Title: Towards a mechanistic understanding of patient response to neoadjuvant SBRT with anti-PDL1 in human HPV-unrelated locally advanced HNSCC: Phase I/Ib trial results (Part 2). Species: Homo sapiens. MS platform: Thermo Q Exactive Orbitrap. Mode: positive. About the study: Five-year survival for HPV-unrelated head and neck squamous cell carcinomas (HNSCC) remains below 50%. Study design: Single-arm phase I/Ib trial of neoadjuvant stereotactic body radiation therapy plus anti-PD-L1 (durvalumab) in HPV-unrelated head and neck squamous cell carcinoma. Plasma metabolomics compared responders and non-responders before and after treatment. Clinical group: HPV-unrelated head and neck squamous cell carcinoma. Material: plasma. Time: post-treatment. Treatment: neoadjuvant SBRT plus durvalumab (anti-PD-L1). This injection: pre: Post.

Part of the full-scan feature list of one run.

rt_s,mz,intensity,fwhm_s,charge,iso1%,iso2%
111,118.527,8.7e4,6,-,-,-
111,95.085,7.4e4,3,-,-,-
111,89.068,7.4e4,3,-,-,-
111,116.070,6.8e4,7,-,-,-
111,145.122,6.7e4,4,-,-,-
111,98.096,6.5e4,5,-,-,-
111,228.232,6.1e4,3,-,-,-
111,89.008,5.9e4,5,-,-,-
111,162.983,5.8e4,3,-,-,-
111,116.107,5.7e4,4,-,-,-
111,330.915,4.7e4,3,-,-,-
111,228.196,3.9e4,3,-,-,-
111,119.026,3.7e4,3,-,-,-
111,297.242,3.7e4,2,-,-,-
111,91.504,3.3e5,8,-,-,-
111,124.087,2.8e5,8,-,-,-
111,334.185,2.3e5,2,-,-,-
111,182.022,2.0e5,6,-,-,-
111,219.174,1.4e5,1,-,-,-
111,546.253,1.2e5,1,-,-,-
111,229.143,9.0e4,3,-,-,-
111,135.117,7.7e4,5,-,-,-
111,125.071,7.5e4,7,-,-,-
111,311.162,7.3e4,5,-,-,-
111,70.492,7.1e4,7,-,-,-
111,194.117,6.6e4,5,-,-,-
111,123.080,5.7e4,5,-,-,-
111,229.011,5.7e4,4,-,-,-
111,175.034,5.6e4,2,-,-,-
111,247.166,5.2e4,4,-,-,-
111,332.916,4.7e4,3,-,-,-
111,179.143,4.4e4,5,-,-,-
111,83.123,3.9e4,4,-,-,-
111,482.323,2.7e5,7,-,-,-
111,546.354,2.1e5,7,-,-,-
111,116.524,1.8e5,9,-,-,-
111,200.018,1.5e5,8,-,-,-
111,133.033,1.5e5,7,-,-,-
111,127.112,1.4e5,4,-,-,-
111,466.316,1.3e5,2,-,-,-
111,85.078,9.9e4,2,-,-,-
111,339.141,9.2e4,2,-,-,-
111,348.014,8.9e4,1,-,-,-
111,128.107,8.8e4,5,-,-,-
111,368.020,8.6e4,4,-,-,-
111,572.370,8.2e4,6,-,-,-
111,85.067,8.0e4,2,-,-,-
111,155.990,6.3e4,5,-,-,-
111,369.018,5.3e4,3,-,-,-
111,153.127,4.8e4,2,-,-,-
111,202.010,4.8e4,4,-,-,-
111,134.530,4.6e4,3,-,-,-
111,315.133,4.3e4,2,-,-,-
111,288.633,4.3e4,3,-,-,-
112,208.015,3.1e5,8,-,-,-
112,199.169,2.1e5,3,-,-,-
112,380.255,1.3e5,8,-,-,-
112,219.138,7.3e4,2,-,-,-
112,386.082,6.5e4,2,-,-,-
112,121.023,5.6e4,3,-,-,-
112,310.162,4.4e4,3,-,-,-
112,255.231,3.8e4,3,-,-,-
112,120.025,1.6e5,5,-,-,-
112,360.274,1.3e5,1,-,-,-
112,484.082,1.2e5,1,-,-,-
112,194.154,7.6e4,6,-,-,-
112,384.274,7.5e4,2,-,-,-
112,187.133,6.7e4,2,-,-,-
112,430.316,5.3e4,1,-,-,-
112,115.073,5.1e4,2,-,-,-
112,482.360,5.0e4,9,-,-,-
112,85.087,4.7e4,3,-,-,-
112,525.008,3.0e4,2,-,-,-
112,95.060,1.5e5,10,-,-,-
112,136.062,9.2e4,5,-,-,-
112,207.159,6.7e4,3,-,-,-
112,483.327,6.6e4,8,-,-,-
112,486.079,5.4e4,1,-,-,-
112,382.271,4.7e4,3,-,-,-
112,342.015,4.6e4,2,-,-,-
112,324.994,4.4e4,2,-,-,-
113,340.248,2.8e5,2,1,27,-
113,142.123,7.7e4,6,-,-,-
113,315.264,6.6e4,2,-,-,-
113,130.065,5.2e4,3,-,-,-
113,189.980,1.8e5,2,-,-,-
113,526.376,1.5e5,9,-,-,-
113,212.164,1.2e5,1,-,-,-
113,176.070,1.2e5,2,-,-,-
113,114.517,9.6e4,4,-,-,-
113,438.129,8.9e4,1,-,-,-
113,153.091,8.0e4,6,-,-,-
113,152.047,4.8e4,2,-,-,-
113,281.165,3.4e4,2,-,-,-
113,330.263,2.5e5,2,-,-,-
113,626.353,2.3e5,2,-,-,-
113,113.517,2.0e5,2,-,-,-
113,456.331,1.5e5,1,-,-,-
113,643.379,9.4e4,2,-,-,-
113,164.136,8.4e4,6,-,-,-
113,180.159,7.3e4,7,-,-,-
113,331.675,6.9e4,7,-,-,-
113,299.269,5.8e4,1,-,-,-
114,185.115,1.7e5,2,-,-,-
114,292.201,1.4e5,2,-,-,-
114,327.992,1.1e5,4,-,-,-
114,85.067,8.1e4,3,-,-,-
114,132.055,5.4e4,4,-,-,-
114,115.077,4.2e4,3,-,-,-
114,301.285,3.7e5,2,1,22,-
114,296.146,3.5e5,3,2,42,-
114,599.262,2.5e5,3,1,44,-
114,386.290,2.1e5,2,-,-,-
114,589.234,2.1e5,4,-,-,-
114,588.235,1.8e5,4,-,-,-
114,105.042,1.6e5,3,-,-,-
114,318.300,1.3e5,1,-,-,-
114,366.263,1.3e5,2,-,-,-
114,441.070,1.3e5,2,-,-,-
114,311.661,1.1e5,3,-,-,-
114,502.347,7.2e4,3,-,-,-
114,166.990,6.8e4,3,-,-,-
114,508.375,6.6e4,8,-,-,-
114,591.261,5.5e4,6,-,-,-
114,706.335,5.1e4,2,-,-,-
114,306.152,2.8e5,3,-,-,-
114,302.214,2.7e5,2,-,-,-
114,121.966,1.8e5,7,-,-,-
114,598.264,1.8e5,3,-,-,-
114,307.149,8.9e4,4,2,50,-
114,129.958,7.9e4,3,-,-,-
114,123.964,7.1e4,4,-,-,-
114,211.169,6.8e4,3,-,-,-
115,363.216,4.0e5,2,1,25,-
115,841.341,1.0e5,4,-,-,-
115,591.232,1.0e5,2,-,-,-
115,285.289,9.1e4,2,-,-,-
115,186.221,4.3e4,3,-,-,-
115,90.507,4.0e5,3,-,-,-
115,184.073,3.8e5,4,-,-,-
115,183.078,3.4e5,2,-,-,-
115,307.201,3.2e5,2,-,-,-
115,772.465,2.4e5,2,2,52,-
115,160.996,2.4e5,5,-,-,-
115,186.131,1.9e5,3,-,-,-
115,272.258,1.7e5,2,-,-,-
115,131.962,1.5e5,5,-,-,-
115,140.011,1.5e5,2,-,-,-
115,479.333,1.4e5,2,-,-,-
115,590.233,1.3e5,3,-,-,-
115,771.965,1.2e5,2,-,-,-
115,811.667,1.2e5,7,1,43,-
115,732.608,1.1e5,5,-,-,-
115,534.295,1.1e5,3,-,-,-
115,98.984,1.1e5,3,-,-,-
115,523.298,9.9e4,2,-,-,-
115,814.686,9.0e4,4,-,-,-
115,319.656,8.6e4,3,-,-,-
115,686.566,8.2e4,4,-,-,-
115,71.072,7.0e4,3,-,-,-
115,86.095,7.0e4,3,-,-,-
115,228.196,6.7e4,5,-,-,-
115,237.873,4.4e4,3,-,-,-
115,316.659,4.2e4,2,-,-,-
115,277.131,3.2e4,3,-,-,-
115,526.796,1.5e5,3,-,-,-
115,558.261,1.2e5,5,-,-,-
115,200.164,9.2e4,1,-,-,-
115,133.960,5.8e4,5,-,-,-
115,757.621,5.8e4,6,-,-,-
115,397.323,3.7e4,2,-,-,-
115,539.313,3.7e4,3,-,-,-
116,466.315,2.8e5,3,1,38,-
116,388.305,1.2e5,1,-,-,-
116,483.342,9.0e4,1,-,-,-
116,186.009,7.6e4,4,-,-,-
116,759.636,6.2e4,8,-,-,-
116,756.552,5.5e4,5,-,-,-
116,244.190,2.9e5,2,-,-,-
116,448.305,4.5e4,1,-,-,-
116,370.087,3.0e5,2,-,-,-
116,512.333,2.3e5,2,1,29,-
116,255.206,1.1e5,3,-,-,-
116,510.355,8.3e4,7,-,-,-
116,362.216,8.0e4,3,-,-,-
117,85.067,7.6e4,4,-,-,-
117,789.617,5.4e4,13,-,-,-
117,69.993,3.7e4,2,-,-,-
117,110.063,2.8e4,3,-,-,-
117,537.807,1.1e5,2,2,99,-
117,394.295,1.0e5,1,-,-,-
117,768.589,8.6e4,5,-,-,-
117,358.295,8.5e4,1,-,-,-
117,132.055,4.5e4,3,-,-,-
117,785.473,4.5e4,1,2,150,-
117,704.576,4.0e4,5,-,-,-
117,290.139,3.3e5,2,2,22,-
117,810.600,2.5e5,10,1,51,-
117,701.558,2.2e5,8,1,51,-
117,731.605,2.0e5,10,-,-,-
